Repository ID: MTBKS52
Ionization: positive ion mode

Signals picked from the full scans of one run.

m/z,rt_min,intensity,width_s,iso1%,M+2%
431.914,17.28,1.4e1,3,-,-
736.538,17.28,6.2e1,6,58,-
528.538,17.28,3.6e1,5,-,-
571.474,17.28,2.7e1,9,-,-
819.510,17.28,2.6e1,8,-,-
143.065,17.28,1.8e1,5,-,-
1083.762,17.29,4.7e1,7,-,-
731.482,17.29,4.3e1,5,-,-
570.602,17.29,3.6e1,3,-,-
906.798,17.29,3.2e1,3,-,-
385.298,17.29,2.4e1,5,-,-
583.869,17.29,2.3e1,6,-,-
615.546,17.30,5.8e1,14,-,-
549.510,17.30,5.4e1,11,-,-
643.582,17.30,4.7e1,4,-,-
599.527,17.30,3.9e1,4,-,-
909.781,17.30,1.8e1,4,-,-
549.503,17.31,5.0e1,6,-,-
689.670,17.31,4.5e1,7,-,-
525.513,17.31,4.3e1,3,-,-
740.699,17.31,3.7e1,7,-,-
103.957,17.31,2.7e1,6,-,-
452.420,17.31,1.8e1,4,-,-
597.596,17.32,5.2e1,9,-,-
519.458,17.32,2.6e1,7,-,-
513.524,17.32,2.2e1,7,-,-
378.329,17.32,1.5e1,6,-,-
642.588,17.33,6.5e1,12,-,-
551.521,17.33,6.3e1,16,-,-
617.560,17.33,6.2e1,9,-,-
626.548,17.33,4.2e1,5,-,-
537.906,17.33,3.0e1,11,-,-
746.754,17.33,2.6e1,5,-,-
668.610,17.34,5.7e1,4,-,-
157.081,17.34,5.2e1,31,-,-
838.828,17.34,4.1e1,5,-,-
685.644,17.34,3.2e1,5,-,-
870.779,17.34,2.7e1,6,-,-
243.937,17.34,1.8e1,6,-,-
102.087,17.34,1.4e1,3,-,-
553.541,17.34,6.0e1,15,-,-
670.615,17.34,5.8e1,14,-,-
600.544,17.34,5.8e1,4,-,-
659.624,17.34,5.2e1,8,-,-
496.474,17.34,4.5e1,4,-,-
627.551,17.34,4.5e1,4,-,-
728.682,17.34,4.4e1,5,-,-
573.507,17.34,4.3e1,6,-,-
671.613,17.34,4.2e1,14,-,-
556.572,17.34,4.0e1,5,-,-
669.598,17.34,3.6e1,7,-,-
478.429,17.34,2.5e1,8,-,-
326.876,17.34,2.3e1,6,-,-
476.415,17.34,1.7e1,4,-,-
515.886,17.34,1.3e1,3,-,-
520.478,17.35,5.9e1,10,-,-
555.555,17.35,5.1e1,5,-,-
675.657,17.35,4.8e1,7,-,-
545.473,17.35,4.1e1,10,-,-
511.492,17.35,4.0e1,3,-,-
468.449,17.35,2.0e1,6,-,-
470.452,17.35,2.0e1,8,-,-
691.683,17.36,4.1e1,7,-,-
186.147,17.36,2.0e1,10,-,-
634.871,17.37,6.0e1,5,-,-
514.517,17.37,3.5e1,4,-,-
484.474,17.37,3.1e1,3,-,-
1006.740,17.37,1.7e1,3,-,-
1142.702,17.37,1.6e1,5,-,-
546.491,17.38,6.1e1,8,-,-
494.465,17.38,3.8e1,10,-,-
605.882,17.38,3.4e1,4,-,-
673.882,17.38,3.1e1,7,-,-
393.297,17.38,2.9e1,12,-,-
449.365,17.38,1.4e1,4,-,-
570.587,17.39,5.2e1,5,-,-
718.704,17.39,5.2e1,12,-,-
655.587,17.39,4.0e1,4,-,-
518.465,17.39,3.9e1,8,-,-
504.440,17.39,2.7e1,4,-,-
553.419,17.39,1.2e1,4,-,-
565.539,17.39,6.0e1,4,-,-
684.623,17.39,5.7e1,8,-,-
575.511,17.39,5.5e1,4,-,-
539.527,17.39,5.0e1,11,-,-
613.528,17.39,4.2e1,7,-,-
555.572,17.39,4.1e1,3,-,-
702.674,17.40,5.8e1,4,-,-
589.527,17.40,5.8e1,4,-,-
469.921,17.40,5.4e1,9,-,-
146.978,17.40,3.8e1,10,-,-
521.478,17.40,3.6e1,4,-,-
406.330,17.40,3.5e1,12,-,-
749.769,17.40,1.2e1,5,-,-
603.551,17.41,6.4e1,8,-,-
686.636,17.41,6.0e1,12,-,-
614.561,17.41,6.0e1,10,-,-
572.498,17.41,4.4e1,4,-,-
487.353,17.41,4.1e1,4,-,-
684.198,17.41,4.0e1,6,69,-
733.719,17.41,2.5e1,5,-,-
629.565,17.42,6.0e1,15,-,-
601.533,17.42,5.5e1,11,-,-
657.598,17.42,5.0e1,9,-,-
558.483,17.42,4.6e1,5,-,-
547.487,17.42,4.5e1,11,-,-
492.449,17.42,3.7e1,8,-,-
571.481,17.42,3.6e1,5,-,-
787.802,17.42,2.4e1,5,-,-
529.434,17.42,2.1e1,6,-,-
649.637,17.43,6.5e1,5,-,-
532.478,17.43,5.0e1,3,-,-
939.601,17.43,3.9e1,9,-,-
401.940,17.43,3.6e1,10,-,-
741.857,17.43,2.6e1,7,-,-
326.875,17.43,2.3e1,9,-,-
753.694,17.43,1.7e1,7,-,-
631.583,17.44,6.8e1,24,-,-
563.527,17.44,6.8e1,11,-,-
712.670,17.44,4.9e1,11,-,-
544.484,17.44,3.3e1,4,-,-
698.208,17.44,3.0e1,5,-,-
447.893,17.44,3.0e1,5,-,-
1074.730,17.44,2.7e1,4,-,-
940.580,17.44,2.6e1,4,-,-
652.550,17.44,2.4e1,4,-,-
102.088,17.44,1.6e1,4,-,-
456.444,17.44,1.3e1,3,-,-
673.621,17.45,6.1e1,5,-,-
572.514,17.45,4.9e1,6,-,-
535.498,17.45,4.8e1,9,-,-
685.629,17.45,3.8e1,6,-,-
533.476,17.45,3.6e1,11,-,-
399.310,17.45,3.5e1,4,-,-
537.909,17.45,3.4e1,5,-,-
480.442,17.45,3.3e1,7,-,-
511.491,17.45,2.7e1,4,-,-
759.720,17.45,2.0e1,6,-,-
481.456,17.45,1.9e1,5,-,-
569.572,17.45,5.7e1,9,-,-
734.772,17.45,5.0e1,9,-,-
714.666,17.45,4.3e1,3,-,-
541.546,17.45,3.9e1,4,-,-
598.513,17.45,3.6e1,7,-,-
515.411,17.45,2.8e1,8,-,-
699.643,17.45,2.3e1,5,-,-
625.633,17.46,5.9e1,6,-,-
665.670,17.46,5.8e1,10,-,-
675.647,17.46,4.9e1,6,-,-
506.467,17.46,4.5e1,8,-,-
494.458,17.46,3.8e1,7,-,-
598.615,17.46,3.8e1,3,-,-
484.485,17.46,3.0e1,8,-,-
605.893,17.46,2.8e1,4,-,-
974.788,17.46,2.5e1,9,-,-
103.958,17.46,2.3e1,3,-,-
679.661,17.47,5.6e1,6,-,-
838.824,17.47,4.4e1,5,-,-
764.518,17.47,3.1e1,8,-,-
597.487,17.47,2.4e1,3,-,-
486.493,17.47,2.2e1,8,-,-
788.806,17.47,1.7e1,4,-,-
626.596,17.48,6.7e1,4,-,-
686.649,17.48,6.5e1,14,-,-
508.480,17.48,6.3e1,12,-,-
413.267,17.48,5.2e1,3,-,-
520.482,17.48,4.8e1,7,-,-
525.512,17.48,4.4e1,7,-,-
129.986,17.48,2.8e1,8,-,-
103.953,17.48,2.5e1,4,-,-
464.413,17.48,2.0e1,5,-,-
600.537,17.49,6.1e1,20,-,-
597.600,17.49,5.7e1,8,-,-
651.644,17.49,5.3e1,4,-,-
570.582,17.49,4.6e1,4,-,-
694.501,17.49,4.4e1,4,-,-
555.552,17.49,3.9e1,8,-,-
727.653,17.49,3.6e1,6,-,-
521.472,17.49,3.3e1,11,-,-
507.465,17.49,2.6e1,12,-,-
516.449,17.49,2.4e1,6,-,-
628.563,17.50,6.3e1,5,-,-
656.594,17.50,6.0e1,12,-,-
706.703,17.50,5.6e1,11,-,-
716.682,17.50,5.2e1,7,-,-
712.660,17.50,4.7e1,13,-,-
802.769,17.50,3.6e1,6,-,-
748.721,17.50,3.2e1,5,-,-
703.680,17.50,3.1e1,5,-,-
625.526,17.50,2.9e1,8,-,-
809.858,17.50,2.6e1,5,-,-
656.605,17.50,6.1e1,5,66,-
721.573,17.50,5.2e1,7,-,-
669.619,17.50,3.9e1,6,-,-
701.655,17.50,3.3e1,3,-,-
639.537,17.50,2.2e1,3,-,-
483.466,17.50,1.8e1,4,-,-
534.499,17.51,6.8e1,9,-,-
679.682,17.51,4.3e1,7,-,-
556.565,17.51,3.9e1,6,-,-
500.513,17.51,3.0e1,7,-,-
742.697,17.51,2.9e1,3,-,-
553.540,17.52,6.3e1,14,-,-
615.550,17.52,6.1e1,9,-,-
704.684,17.52,6.0e1,12,-,-
512.510,17.52,5.8e1,34,-,-
539.527,17.52,5.2e1,9,-,-
572.495,17.52,4.4e1,3,-,-
541.534,17.52,4.1e1,4,-,-
504.447,17.52,3.1e1,7,-,-
480.451,17.52,3.1e1,5,-,-
683.633,17.52,3.0e1,5,-,-
760.741,17.52,2.7e1,4,-,-
357.261,17.52,1.6e1,5,-,-
1074.715,17.52,1.6e1,3,-,-
647.615,17.53,6.5e1,27,-,-
700.661,17.53,5.6e1,15,-,-
718.703,17.53,4.8e1,2,-,-
530.454,17.53,3.2e1,4,-,-
754.697,17.53,3.2e1,9,-,-
490.427,17.53,2.8e1,14,-,-
614.559,17.54,6.2e1,7,-,-
679.672,17.54,5.0e1,6,-,-
643.577,17.54,5.0e1,22,-,-
714.674,17.54,4.1e1,6,-,-
527.523,17.54,2.9e1,4,-,-
115.085,17.55,6.5e1,68,-,-
684.627,17.55,5.3e1,12,-,-
573.503,17.55,4.9e1,4,-,-
532.472,17.55,4.5e1,4,-,-
406.328,17.55,3.9e1,5,-,-
447.904,17.55,3.1e1,5,-,-
565.544,17.56,6.6e1,5,-,-
686.644,17.56,5.9e1,7,67,-
671.613,17.56,4.4e1,7,-,-
682.620,17.56,4.4e1,15,-,-
487.371,17.56,2.8e1,4,-,-
129.984,17.56,2.7e1,6,-,-
629.556,17.56,6.1e1,5,-,-
702.675,17.56,5.8e1,7,-,-
520.471,17.56,5.3e1,5,-,-
551.531,17.56,5.2e1,5,-,-
583.599,17.56,4.3e1,5,-,-
706.713,17.56,4.3e1,5,-,-
525.504,17.56,4.0e1,4,-,-
338.340,17.56,3.0e1,13,-,-
605.904,17.56,2.6e1,5,-,-
313.229,17.56,2.2e1,4,-,-
326.881,17.56,1.9e1,4,-,-
645.596,17.57,5.7e1,3,-,-
577.532,17.57,5.6e1,3,-,-
513.403,17.57,2.1e1,3,-,-
143.072,17.57,1.7e1,5,-,-
227.954,17.57,1.6e1,4,-,-
575.517,17.58,5.4e1,2,-,-
572.512,17.58,4.6e1,5,-,-
673.624,17.58,4.6e1,3,-,-
547.497,17.58,4.3e1,6,-,-
531.437,17.58,3.5e1,4,-,-
469.930,17.58,3.4e1,4,-,-
545.474,17.58,2.9e1,11,-,-
530.832,17.58,2.8e1,6,-,-
443.322,17.58,2.4e1,6,-,-
502.427,17.58,1.7e1,4,-,-
385.292,17.58,1.5e1,4,-,-
670.622,17.59,5.5e1,5,-,-
129.989,17.59,3.0e1,7,-,-
100.110,17.60,6.0e1,3,-,-
680.676,17.60,5.8e1,6,-,-
102.126,17.60,3.7e1,4,-,-
530.464,17.60,3.2e1,5,-,-
482.462,17.60,2.9e1,4,-,-
713.658,17.60,2.7e1,8,-,-
628.567,17.61,6.5e1,6,-,-
243.942,17.61,2.5e1,4,-,-
802.782,17.61,5.6e1,14,-,-
617.573,17.61,5.3e1,6,-,-
705.698,17.61,3.8e1,6,-,-
571.486,17.61,2.3e1,3,-,-
543.562,17.61,1.6e1,5,-,-
469.920,17.62,5.0e1,5,-,-
809.855,17.62,4.4e1,8,-,-
1210.713,17.62,3.2e1,4,-,-
696.636,17.62,3.2e1,4,-,-
492.452,17.62,2.9e1,9,-,-
938.754,17.63,4.9e1,11,-,-
537.916,17.63,3.0e1,6,-,-
583.473,17.63,2.5e1,4,-,-
143.066,17.63,2.1e1,15,-,-
734.778,17.64,6.0e1,7,-,-
659.612,17.64,5.0e1,3,-,-
673.872,17.64,4.9e1,7,-,-
612.636,17.64,4.7e1,3,-,-
1246.747,17.64,4.2e1,7,-,-
741.871,17.64,4.1e1,8,-,-
1278.708,17.64,2.5e1,6,-,-
819.777,17.64,1.5e1,8,-,-
467.097,17.65,5.2e1,3,-,-
1178.764,17.65,5.0e1,5,-,-
877.822,17.65,3.7e1,5,-,-
698.644,17.65,3.5e1,4,-,-
506.460,17.65,3.4e1,6,-,-
1314.753,17.65,3.3e1,4,-,-
945.812,17.65,3.2e1,10,-,-
719.837,17.65,3.1e1,6,-,-
1149.782,17.65,2.5e1,5,-,-
326.876,17.65,2.1e1,6,-,-
1111.752,17.65,2.1e1,4,-,-
1195.752,17.65,1.6e1,6,-,-
672.632,17.66,6.4e1,6,-,-
498.501,17.66,3.8e1,4,-,-
715.662,17.66,2.9e1,5,-,-
519.456,17.66,2.6e1,7,-,-
582.853,17.66,1.8e1,5,-,-
1686.622,17.66,1.3e1,4,-,-
721.584,17.67,5.1e1,7,-,-
666.810,17.67,3.5e1,7,-,-
494.466,17.67,3.4e1,7,-,-
242.922,17.67,2.8e1,10,-,-
1126.765,17.67,2.4e1,4,-,-
617.564,17.67,6.5e1,7,-,-
721.565,17.67,5.1e1,7,-,-
421.330,17.67,3.4e1,2,-,-
651.866,17.67,2.3e1,9,-,-
700.667,17.68,5.3e1,4,-,-
587.521,17.68,4.9e1,17,-,-
714.660,17.68,4.3e1,4,-,-
528.534,17.68,3.2e1,4,-,-
1043.788,17.68,1.9e1,4,-,-
675.643,17.69,4.8e1,7,-,-
657.599,17.69,4.5e1,3,-,-
726.661,17.69,3.0e1,5,-,-
470.461,17.69,2.3e1,5,-,-
716.689,17.70,4.6e1,2,-,-
508.475,17.70,4.4e1,5,-,-
597.603,17.70,4.1e1,7,-,-
447.897,17.70,2.8e1,4,-,-
452.409,17.70,1.3e1,4,-,-
589.539,17.71,6.2e1,8,-,-
631.571,17.71,6.0e1,7,-,-
556.577,17.71,4.1e1,4,-,-
729.665,17.71,2.9e1,4,-,-
649.621,17.72,6.3e1,5,-,-
665.658,17.72,5.1e1,5,-,-
520.481,17.72,4.4e1,9,-,-
746.756,17.72,3.0e1,4,-,-
509.482,17.72,2.8e1,4,-,-
480.456,17.72,2.7e1,6,-,-
243.938,17.72,2.3e1,4,-,-
792.781,17.72,1.5e1,5,-,-
534.494,17.72,6.8e1,7,-,-
567.558,17.72,6.0e1,10,-,-
569.581,17.72,4.6e1,4,-,-
401.933,17.72,3.4e1,9,-,-
482.450,17.72,2.8e1,5,-,-
715.680,17.72,2.7e1,6,-,-
597.480,17.72,2.5e1,4,-,-
466.424,17.72,2.4e1,6,-,-
1059.770,17.72,2.4e1,4,-,-
486.497,17.72,2.2e1,4,-,-
515.420,17.72,1.8e1,5,-,-
766.704,17.72,1.7e1,4,-,-
537.906,17.73,3.6e1,10,-,-
129.987,17.73,2.8e1,6,-,-
720.718,17.74,4.8e1,3,-,-
406.329,17.74,3.6e1,7,-,-
542.556,17.74,3.5e1,5,-,-
673.889,17.74,3.3e1,6,-,-
507.463,17.74,3.2e1,3,-,-
447.905,17.74,2.9e1,4,-,-
530.458,17.74,2.7e1,6,-,-
468.450,17.74,2.2e1,8,-,-
563.521,17.75,6.7e1,9,-,-
603.555,17.75,6.5e1,13,-,-
577.537,17.75,6.3e1,9,-,-
611.618,17.75,5.6e1,10,-,-
615.553,17.75,5.1e1,10,-,-
575.523,17.75,4.8e1,7,-,-
555.557,17.75,4.0e1,7,-,-
685.420,17.75,3.7e1,3,-,-
583.874,17.75,2.6e1,4,-,-
145.980,17.75,1.8e1,4,-,-
341.263,17.75,1.4e1,7,-,-
656.604,17.76,6.6e1,10,-,-
655.583,17.76,5.7e1,4,-,-
671.601,17.76,5.3e1,6,-,-
547.487,17.76,5.1e1,5,-,-
730.697,17.76,4.6e1,3,-,-
698.655,17.76,4.5e1,5,-,-
523.495,17.76,3.6e1,7,-,-
812.770,17.76,1.4e1,3,-,-
617.571,17.77,6.6e1,5,-,-
549.508,17.77,6.0e1,10,-,-
614.551,17.77,6.0e1,9,-,-
601.530,17.77,5.9e1,15,-,-
573.492,17.77,5.1e1,4,-,-
504.442,17.77,2.6e1,3,-,-
661.631,17.78,6.7e1,6,-,-
670.623,17.78,6.3e1,7,-,-
551.520,17.78,5.5e1,6,-,-
